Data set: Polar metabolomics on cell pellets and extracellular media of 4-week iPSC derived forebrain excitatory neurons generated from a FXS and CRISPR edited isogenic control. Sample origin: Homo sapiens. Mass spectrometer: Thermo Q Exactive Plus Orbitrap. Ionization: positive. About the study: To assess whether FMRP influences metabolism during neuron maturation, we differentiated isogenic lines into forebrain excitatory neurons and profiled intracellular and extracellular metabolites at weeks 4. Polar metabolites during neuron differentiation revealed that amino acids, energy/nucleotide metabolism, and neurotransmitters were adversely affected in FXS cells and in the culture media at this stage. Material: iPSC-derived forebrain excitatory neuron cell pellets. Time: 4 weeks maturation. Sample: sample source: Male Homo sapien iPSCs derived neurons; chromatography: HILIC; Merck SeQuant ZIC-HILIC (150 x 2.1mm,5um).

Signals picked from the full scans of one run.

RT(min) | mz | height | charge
6.18 | 196.064 | 1.2e5 | -
6.18 | 238.086 | 1.1e5 | -
6.18 | 391.284 | 1.1e5 | -
6.18 | 227.086 | 1.1e5 | -
6.18 | 227.114 | 1.0e5 | -
6.18 | 126.092 | 8.8e4 | -
6.18 | 170.096 | 8.1e4 | -
6.18 | 149.082 | 8.1e4 | -
6.18 | 418.177 | 7.9e4 | -
6.18 | 373.137 | 7.6e4 | -
6.18 | 146.093 | 7.5e4 | -
6.18 | 156.150 | 7.2e4 | -
6.18 | 167.118 | 6.6e4 | -
6.20 | 162.050 | 9.2e5 | -
6.20 | 282.120 | 8.8e5 | 1
6.20 | 130.086 | 4.8e5 | -
6.20 | 339.195 | 4.6e5 | 1
6.20 | 174.039 | 4.5e5 | -
6.20 | 148.097 | 3.4e5 | -
6.20 | 189.123 | 1.6e5 | -
6.20 | 202.043 | 1.4e5 | -
6.20 | 136.076 | 1.2e5 | -
6.20 | 128.047 | 1.1e5 | -
6.20 | 232.118 | 1.1e5 | -
6.20 | 134.081 | 1.0e5 | -
6.20 | 193.118 | 9.9e4 | -
6.20 | 159.149 | 8.8e4 | -
6.20 | 126.103 | 8.1e4 | -
6.20 | 247.129 | 7.9e4 | -
6.20 | 341.104 | 6.7e4 | -
6.20 | 112.040 | 5.6e4 | -
6.20 | 159.077 | 5.1e4 | -
6.22 | 100.076 | 2.9e5 | -
6.22 | 301.111 | 2.3e5 | -
6.22 | 277.199 | 1.9e5 | -
6.22 | 162.076 | 1.9e5 | -
6.22 | 288.203 | 1.8e5 | -
6.22 | 400.244 | 1.1e5 | -
6.22 | 291.640 | 8.1e4 | -
6.22 | 123.092 | 7.7e4 | -
6.22 | 203.139 | 7.6e4 | -
6.22 | 383.218 | 7.6e4 | -
6.22 | 453.343 | 6.9e4 | -
6.22 | 268.177 | 6.8e4 | -
6.22 | 217.155 | 5.9e4 | -
6.22 | 163.112 | 5.7e4 | -
6.25 | 118.082 | 1.1e6 | -
6.25 | 298.161 | 2.7e5 | -
6.25 | 118.129 | 1.5e5 | -
6.25 | 89.071 | 1.2e5 | -
6.25 | 124.059 | 1.1e5 | -
6.25 | 121.032 | 9.2e4 | -
6.25 | 582.273 | 8.6e4 | -
6.27 | 76.095 | 6.6e5 | -
6.27 | 73.078 | 3.2e5 | -
6.27 | 239.139 | 2.8e5 | -
6.27 | 184.181 | 2.3e5 | -
6.27 | 105.045 | 1.7e5 | -
6.27 | 374.213 | 1.7e5 | -
6.27 | 143.154 | 1.5e5 | -
6.27 | 299.095 | 1.5e5 | -
6.27 | 229.118 | 1.4e5 | -
6.27 | 314.139 | 1.3e5 | -
6.27 | 245.161 | 1.3e5 | -
6.27 | 101.060 | 9.6e4 | -
6.27 | 165.102 | 7.7e4 | -
6.30 | 188.054 | 9.8e5 | -
6.30 | 129.102 | 7.5e5 | -
6.30 | 139.018 | 3.4e5 | -
6.30 | 296.146 | 1.1e5 | -
6.32 | 202.180 | 2.8e5 | -
6.32 | 372.198 | 1.4e5 | -
6.34 | 96.081 | 7.4e5 | -
6.34 | 262.091 | 4.1e5 | -
6.34 | 306.081 | 3.7e5 | -
6.34 | 354.169 | 2.6e5 | -
6.34 | 185.165 | 2.6e5 | -
6.37 | 118.127 | 2.1e5 | -
6.37 | 204.028 | 1.8e5 | -
6.39 | 194.118 | 3.7e5 | -
6.39 | 412.130 | 2.8e5 | -
6.41 | 263.146 | 2.4e5 | -
6.44 | 297.080 | 6.9e5 | -
6.44 | 253.116 | 3.7e5 | -
6.46 | 235.080 | 2.7e5 | -
6.46 | 322.055 | 2.3e5 | -
6.46 | 309.035 | 2.3e5 | -
6.48 | 483.229 | 6.5e5 | -
6.48 | 391.150 | 3.4e5 | -
6.51 | 390.148 | 7.3e5 | -
6.51 | 294.130 | 5.8e5 | -
6.51 | 70.068 | 3.8e5 | -
6.53 | 70.047 | 2.3e5 | -
6.56 | 98.060 | 9.7e5 | -
6.56 | 158.101 | 9.6e5 | -
6.56 | 71.063 | 6.3e5 | -
6.56 | 327.158 | 5.1e5 | -
6.56 | 155.557 | 5.0e5 | -
6.56 | 79.042 | 4.3e5 | -
6.56 | 71.073 | 2.8e5 | -
6.58 | 434.177 | 3.8e5 | -
6.58 | 182.092 | 3.6e5 | -
6.58 | 236.072 | 2.3e5 | -
6.60 | 80.050 | 9.1e5 | -
6.60 | 115.465 | 4.2e5 | -
6.60 | 74.079 | 4.1e5 | -
6.63 | 231.134 | 6.4e5 | -
6.65 | 260.072 | 4.6e5 | -
6.67 | 188.101 | 9.5e5 | -
6.70 | 147.044 | 8.7e5 | -
6.70 | 241.155 | 3.7e5 | -
6.70 | 220.093 | 2.3e5 | -
6.70 | 70.071 | 2.2e5 | -
6.72 | 119.049 | 7.3e5 | -
6.72 | 91.055 | 4.1e5 | -
6.75 | 95.050 | 3.1e5 | -
6.75 | 288.203 | 2.6e5 | -
6.75 | 113.071 | 2.4e5 | -
6.77 | 116.113 | 7.5e5 | -
6.77 | 87.100 | 2.7e5 | -
6.77 | 582.273 | 2.6e5 | -
6.77 | 98.072 | 2.3e5 | -
6.77 | 85.077 | 2.3e5 | -
6.77 | 179.064 | 2.3e5 | -
6.79 | 143.082 | 3.9e5 | -
6.79 | 89.071 | 1.2e5 | -
6.79 | 261.088 | 1.1e5 | -
6.82 | 226.045 | 9.5e5 | -
6.82 | 365.105 | 4.2e5 | -
6.82 | 205.097 | 1.1e5 | -
6.82 | 240.095 | 1.0e5 | -
6.84 | 117.068 | 1.1e6 | -
6.84 | 136.022 | 2.0e5 | -
6.84 | 158.165 | 1.5e5 | -
6.84 | 251.185 | 1.3e5 | -
6.84 | 277.083 | 1.2e5 | -
6.84 | 168.069 | 1.2e5 | -
6.84 | 244.079 | 8.0e4 | -
6.86 | 144.982 | 8.9e5 | -
6.86 | 178.123 | 3.8e5 | -
6.86 | 127.087 | 2.4e5 | -
6.86 | 200.027 | 2.2e5 | -
6.86 | 153.139 | 2.2e5 | -
6.86 | 146.154 | 1.8e5 | -
6.86 | 227.175 | 1.7e5 | -
6.86 | 136.112 | 1.3e5 | -
6.86 | 229.155 | 1.3e5 | -
6.86 | 143.154 | 1.2e5 | -
6.86 | 125.038 | 1.2e5 | -
6.86 | 183.078 | 9.1e4 | -
6.86 | 202.108 | 8.2e4 | -
6.89 | 148.097 | 3.1e5 | -
6.89 | 119.126 | 3.0e5 | -
6.89 | 107.061 | 2.0e5 | -
6.89 | 200.068 | 1.9e5 | -
6.89 | 218.114 | 1.7e5 | -
6.89 | 152.082 | 1.6e5 | -
6.89 | 140.082 | 1.5e5 | -
6.89 | 284.207 | 1.2e5 | -
6.89 | 128.082 | 1.0e5 | -
6.89 | 108.081 | 1.0e5 | -
6.89 | 279.093 | 9.8e4 | -
6.89 | 173.129 | 9.0e4 | -
6.91 | 95.061 | 5.7e5 | -
6.91 | 164.067 | 5.2e5 | -
6.91 | 146.980 | 3.8e5 | -
6.91 | 141.139 | 2.9e5 | -
6.91 | 184.181 | 2.9e5 | -
6.91 | 84.045 | 2.9e5 | -
6.91 | 263.146 | 2.9e5 | -
6.91 | 73.077 | 2.4e5 | -
6.91 | 122.072 | 1.8e5 | -
6.91 | 333.169 | 1.7e5 | -
6.91 | 183.149 | 1.3e5 | -
6.91 | 99.092 | 1.2e5 | -
6.91 | 151.087 | 1.0e5 | -
6.91 | 136.087 | 1.0e5 | -
6.91 | 134.118 | 9.7e4 | -
6.91 | 138.055 | 8.8e4 | -
6.91 | 180.044 | 8.0e4 | -
6.94 | 162.124 | 2.7e5 | -
6.94 | 89.108 | 2.5e5 | -
6.94 | 101.071 | 1.6e5 | -
6.94 | 182.165 | 1.3e5 | -
6.94 | 138.091 | 1.3e5 | -
6.94 | 146.093 | 1.1e5 | -
6.94 | 197.129 | 8.1e4 | -
6.94 | 141.051 | 6.7e4 | -
6.94 | 133.097 | 6.3e4 | -
6.96 | 162.122 | 7.2e5 | -
6.96 | 103.039 | 2.5e5 | -
6.96 | 162.045 | 2.4e5 | -
6.96 | 146.123 | 2.2e5 | -
6.96 | 172.133 | 2.2e5 | -
6.96 | 428.275 | 2.0e5 | -
6.96 | 372.319 | 1.9e5 | -
6.96 | 131.086 | 1.9e5 | -
6.96 | 343.190 | 1.8e5 | -
6.96 | 148.122 | 1.4e5 | -
6.96 | 141.102 | 1.1e5 | -
6.96 | 137.107 | 1.0e5 | -
6.96 | 130.123 | 9.2e4 | -
6.96 | 138.066 | 8.3e4 | -
6.96 | 114.128 | 7.9e4 | -
6.98 | 128.954 | 7.6e5 | -
6.98 | 163.110 | 7.1e5 | -
6.98 | 146.112 | 2.4e5 | -
6.98 | 97.992 | 1.3e5 | -
6.98 | 76.076 | 1.2e5 | -
6.98 | 75.056 | 1.1e5 | -
6.98 | 116.127 | 9.7e4 | -
6.98 | 85.029 | 9.7e4 | -
6.98 | 123.092 | 7.2e4 | -
6.98 | 160.133 | 7.1e4 | -
6.98 | 155.107 | 6.0e4 | -
6.98 | 436.342 | 4.9e4 | -
7.01 | 112.087 | 3.0e5 | -
7.01 | 416.373 | 2.3e5 | -
7.01 | 300.645 | 1.1e5 | -
7.01 | 209.139 | 1.0e5 | -
7.01 | 115.095 | 1.0e5 | -
7.01 | 140.126 | 1.0e5 | -
7.01 | 186.160 | 9.7e4 | -
7.01 | 169.097 | 8.4e4 | -
7.01 | 184.133 | 7.6e4 | -
7.01 | 126.128 | 7.0e4 | -
7.01 | 80.025 | 6.5e4 | -
7.01 | 153.066 | 6.1e4 | -
7.01 | 311.269 | 5.1e4 | -
7.03 | 123.041 | 8.1e5 | -
7.03 | 102.128 | 7.3e5 | -
7.03 | 131.118 | 7.3e5 | -
7.03 | 102.092 | 6.4e5 | -
7.03 | 139.018 | 4.5e5 | -
7.03 | 200.184 | 1.7e5 | -
7.03 | 140.082 | 1.6e5 | -
7.03 | 237.196 | 1.4e5 | -
7.03 | 142.123 | 1.3e5 | -
7.03 | 119.086 | 1.1e5 | -
7.03 | 159.149 | 1.0e5 | -
7.03 | 149.060 | 9.8e4 | -
7.03 | 161.096 | 9.6e4 | -
7.03 | 248.113 | 9.2e4 | -
7.03 | 243.109 | 7.9e4 | -
7.03 | 72.045 | 7.6e4 | -
7.03 | 208.170 | 6.3e4 | -
7.03 | 198.128 | 5.9e4 | -
7.06 | 150.128 | 2.3e5 | -
7.06 | 145.134 | 1.8e5 | -
7.06 | 168.139 | 1.3e5 | -
7.06 | 276.066 | 1.2e5 | -
7.06 | 708.510 | 8.3e4 | -
7.06 | 95.086 | 7.3e4 | -
7.06 | 179.154 | 6.9e4 | -
7.06 | 139.119 | 6.0e4 | -
7.06 | 172.112 | 5.8e4 | -
7.06 | 211.108 | 4.7e4 | -
7.08 | 80.948 | 2.8e5 | -
7.08 | 284.197 | 2.7e5 | -
7.08 | 206.139 | 1.4e5 | -
7.08 | 122.097 | 1.1e5 | -
7.08 | 82.945 | 1.0e5 | -
7.08 | 155.118 | 9.4e4 | -
7.08 | 212.212 | 8.7e4 | -
7.08 | 154.123 | 8.6e4 | -
7.08 | 388.342 | 8.1e4 | -
7.08 | 304.150 | 6.1e4 | -
7.10 | 276.196 | 9.6e5 | 1
7.10 | 147.022 | 9.3e5 | -
7.10 | 385.129 | 4.1e5 | -
7.10 | 176.092 | 4.0e5 | -
7.10 | 101.108 | 3.1e5 | -
7.10 | 126.066 | 1.8e5 | -
7.10 | 162.128 | 1.7e5 | -
7.10 | 339.264 | 1.2e5 | -
7.10 | 94.066 | 1.0e5 | -
7.10 | 167.090 | 8.6e4 | -
7.10 | 159.100 | 8.2e4 | -
7.10 | 328.296 | 5.5e4 | -
7.10 | 103.087 | 5.4e4 | -
7.13 | 213.123 | 8.3e5 | 1
7.13 | 244.129 | 5.3e5 | -
7.13 | 99.056 | 1.6e5 | -
7.13 | 210.017 | 1.5e5 | -
7.13 | 112.095 | 1.3e5 | -
7.13 | 391.284 | 8.9e4 | -
7.13 | 187.108 | 8.5e4 | -
7.13 | 126.896 | 8.4e4 | -
7.13 | 810.131 | 7.8e4 | -
7.13 | 292.036 | 7.8e4 | -
7.13 | 183.161 | 7.6e4 | -
7.13 | 170.096 | 7.0e4 | -
7.13 | 269.111 | 6.1e4 | -
7.13 | 406.131 | 5.2e4 | -
7.15 | 267.174 | 5.9e5 | 1
7.15 | 124.087 | 4.7e5 | -
7.15 | 188.035 | 4.1e5 | -
7.15 | 131.163 | 2.1e5 | -
7.15 | 277.089 | 2.0e5 | -
7.15 | 236.149 | 6.9e4 | -
7.15 | 112.040 | 5.7e4 | -
7.15 | 148.087 | 5.5e4 | -
7.15 | 105.070 | 5.5e4 | -
7.15 | 206.067 | 5.2e4 | -
7.18 | 247.129 | 6.3e5 | 1
7.18 | 149.027 | 5.6e5 | -
7.18 | 164.092 | 2.8e5 | -
7.18 | 101.017 | 2.2e5 | -
7.18 | 291.022 | 1.9e5 | -
7.18 | 172.097 | 1.3e5 | -
7.18 | 248.124 | 1.2e5 | -
7.18 | 188.092 | 1.1e5 | -
7.18 | 175.108 | 9.3e4 | -
7.18 | 202.071 | 9.2e4 | -
7.18 | 156.138 | 8.6e4 | -
7.18 | 174.076 | 8.2e4 | -
7.18 | 171.070 | 8.1e4 | -
7.18 | 75.027 | 6.4e4 | -
7.20 | 203.103 | 4.4e5 | -
7.20 | 205.068 | 4.4e5 | -
7.20 | 127.050 | 4.2e5 | -
7.20 | 300.165 | 3.1e5 | -
7.20 | 224.112 | 2.9e5 | -
7.20 | 269.040 | 2.7e5 | -
7.20 | 214.099 | 2.4e5 | 1
7.20 | 181.061 | 1.2e5 | -
7.20 | 235.093 | 1.0e5 | -
7.20 | 124.898 | 9.9e4 | -
7.20 | 117.103 | 9.8e4 | -
7.20 | 172.067 | 7.9e4 | -
7.20 | 227.103 | 7.6e4 | -
7.20 | 313.176 | 7.4e4 | -
7.20 | 245.113 | 6.9e4 | -
7.20 | 96.922 | 6.8e4 | -
7.20 | 184.030 | 6.6e4 | -
7.20 | 173.165 | 5.1e4 | -
7.22 | 255.101 | 1.1e6 | 1
7.22 | 239.106 | 9.2e5 | 1
7.22 | 98.985 | 1.8e5 | -
7.22 | 212.084 | 1.7e5 | -
7.22 | 116.144 | 1.5e5 | -
7.22 | 140.011 | 1.4e5 | -
7.22 | 173.021 | 1.2e5 | -
7.22 | 112.076 | 1.2e5 | -
7.22 | 180.087 | 1.2e5 | -
7.22 | 292.116 | 1.1e5 | -
7.22 | 218.102 | 1.0e5 | -
7.22 | 309.042 | 8.1e4 | -
7.22 | 185.056 | 7.7e4 | -
7.22 | 143.045 | 6.5e4 | -
7.22 | 284.164 | 6.0e4 | -
7.22 | 172.170 | 5.5e4 | -
7.22 | 283.122 | 5.0e4 | -
7.22 | 189.123 | 4.3e4 | -
7.25 | 276.144 | 7.2e5 | 1
7.25 | 294.118 | 2.5e5 | -
7.25 | 222.098 | 8.5e4 | -
7.25 | 166.123 | 5.3e4 | -
7.27 | 167.154 | 3.2e5 | -
7.27 | 110.097 | 4.7e4 | -
7.27 | 97.085 | 4.3e4 | -
7.27 | 150.092 | 4.3e4 | -
7.30 | 304.087 | 2.1e5 | -
7.30 | 116.067 | 1.6e5 | -
7.30 | 287.060 | 1.3e5 | -
7.30 | 147.065 | 8.9e4 | -
7.30 | 198.113 | 8.7e4 | -
7.30 | 418.112 | 8.7e4 | -
7.30 | 272.134 | 7.5e4 | -
7.30 | 255.107 | 5.6e4 | -
7.32 | 262.129 | 1.1e6 | 1
7.32 | 120.066 | 9.6e5 | -
7.32 | 158.118 | 1.5e5 | -
7.32 | 116.068 | 1.0e5 | -
7.32 | 115.059 | 9.4e4 | -
7.32 | 382.064 | 5.9e4 | -
7.32 | 232.118 | 5.7e4 | -
7.32 | 128.144 | 5.3e4 | -
7.32 | 212.113 | 5.3e4 | -
7.34 | 212.091 | 2.7e5 | -
7.34 | 198.011 | 2.3e5 | -
7.34 | 213.094 | 1.4e5 | -
7.34 | 105.045 | 1.0e5 | -
7.34 | 322.107 | 8.1e4 | -
7.37 | 79.229 | 9.7e4 | -
7.37 | 83.050 | 8.0e4 | -
7.37 | 79.007 | 7.7e4 | -
7.37 | 233.113 | 7.5e4 | -
7.37 | 259.191 | 7.1e4 | -
7.37 | 264.108 | 5.1e4 | -
7.39 | 707.076 | 2.8e5 | -
7.39 | 200.008 | 8.6e4 | -
7.39 | 79.673 | 4.7e4 | -
7.42 | 336.053 | 8.9e5 | -
7.42 | 177.044 | 7.6e5 | -
7.42 | 287.044 | 4.9e5 | -
7.42 | 283.050 | 4.6e5 | -
7.42 | 144.102 | 2.7e5 | -
7.42 | 721.055 | 2.1e5 | -
7.42 | 289.041 | 2.0e5 | -
